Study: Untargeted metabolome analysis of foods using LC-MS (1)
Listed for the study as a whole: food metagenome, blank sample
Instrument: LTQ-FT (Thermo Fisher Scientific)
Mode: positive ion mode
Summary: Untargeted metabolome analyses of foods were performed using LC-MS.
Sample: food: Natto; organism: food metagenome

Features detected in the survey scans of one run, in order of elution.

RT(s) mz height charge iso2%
690 374.240 3.0e5 1 -
690 489.266 2.0e5 1 -
692 637.230 2.0e5 1 -
693 275.135 6.9e5 1 -
693 260.196 2.6e5 - -
693 690.536 1.9e5 - -
693 613.810 1.9e5 - -
694 489.192 2.6e5 1 -
694 594.224 2.3e5 1 -
694 560.229 2.2e5 1 -
694 395.095 2.2e5 - -
694 885.248 2.1e5 1 -
694 723.195 2.1e5 1 -
694 681.256 1.9e5 1 -
696 331.234 3.0e5 1 -
696 432.171 2.7e5 - -
697 260.197 7.9e5 1 -
697 624.234 2.4e5 1 -
697 519.203 2.3e5 - -
697 588.297 1.9e5 1 -
699 533.219 4.8e5 1 -
699 388.255 3.3e5 1 -
699 462.181 3.3e5 1 -
699 446.187 2.6e5 - -
699 629.300 2.0e5 1 -
699 248.124 1.9e5 - -
700 476.197 3.9e5 1 -
700 577.208 3.6e5 1 -
700 560.303 3.2e5 1 -
700 689.321 2.9e5 1 -
700 547.198 2.9e5 1 -
700 503.282 2.8e5 1 -
700 547.234 2.1e5 - -
703 616.328 7.0e5 1 21
703 591.224 4.2e5 1 -
703 690.558 2.5e5 - -
703 613.831 2.4e5 - -
703 269.161 2.4e5 - -
703 418.204 2.1e5 - -
704 764.365 4.6e5 1 12
706 742.420 3.7e5 1 -
706 474.267 3.3e5 1 -
707 371.714 3.2e5 2 -
707 218.113 2.8e5 - -
707 403.229 2.4e5 - -
707 361.208 2.3e5 - -
707 432.245 2.3e5 1 -
708 249.108 2.0e5 - -
710 276.119 5.4e5 1 -
710 503.208 4.1e5 1 -
710 517.223 2.3e5 - -
711 575.229 4.4e5 1 -
711 613.806 2.2e5 - -
711 501.314 2.1e5 1 -
711 520.188 2.1e5 - -
712 244.129 4.8e5 1 -
712 274.187 4.4e5 1 -
712 646.278 2.0e5 - -
714 561.213 6.2e5 1 -
714 512.246 4.3e5 1 -
714 517.297 2.3e5 - -
714 257.653 2.1e5 - -
715 545.304 4.9e5 1 -
716 333.140 2.4e5 - -
718 404.177 2.4e5 - -
719 338.182 3.2e5 - -
719 219.096 2.3e5 1 -
720 219.097 4.2e5 1 -
720 460.276 4.0e5 1 -
720 518.220 3.0e5 1 -
720 613.816 2.3e5 - -
721 718.299 4.6e5 1 -
721 438.234 3.9e5 1 -
721 258.145 3.5e5 1 -
721 647.262 3.4e5 1 -
721 446.260 2.6e5 1 -
723 277.103 6.4e5 - -
723 619.218 2.9e5 1 -
723 648.246 2.1e5 1 -
723 789.193 2.0e5 - -
724 781.272 2.3e5 1 -
724 690.520 2.1e5 - -
724 447.198 2.0e5 - -
726 503.282 2.8e5 - -
726 613.794 2.0e5 - -
726 361.171 1.9e5 - -
727 358.172 7.9e5 1 -
727 331.161 4.8e5 1 -
727 514.261 3.0e5 - -
727 544.283 2.2e5 1 -
728 289.206 4.1e5 - -
730 723.266 2.9e5 1 -
730 790.369 2.3e5 1 30
731 235.165 2.9e5 - -
731 690.546 2.7e5 - -
732 522.361 4.7e5 1 -
732 690.305 2.1e5 1 -
734 235.165 4.2e5 1 -
734 561.262 4.1e5 1 -
735 661.351 6.1e5 1 7
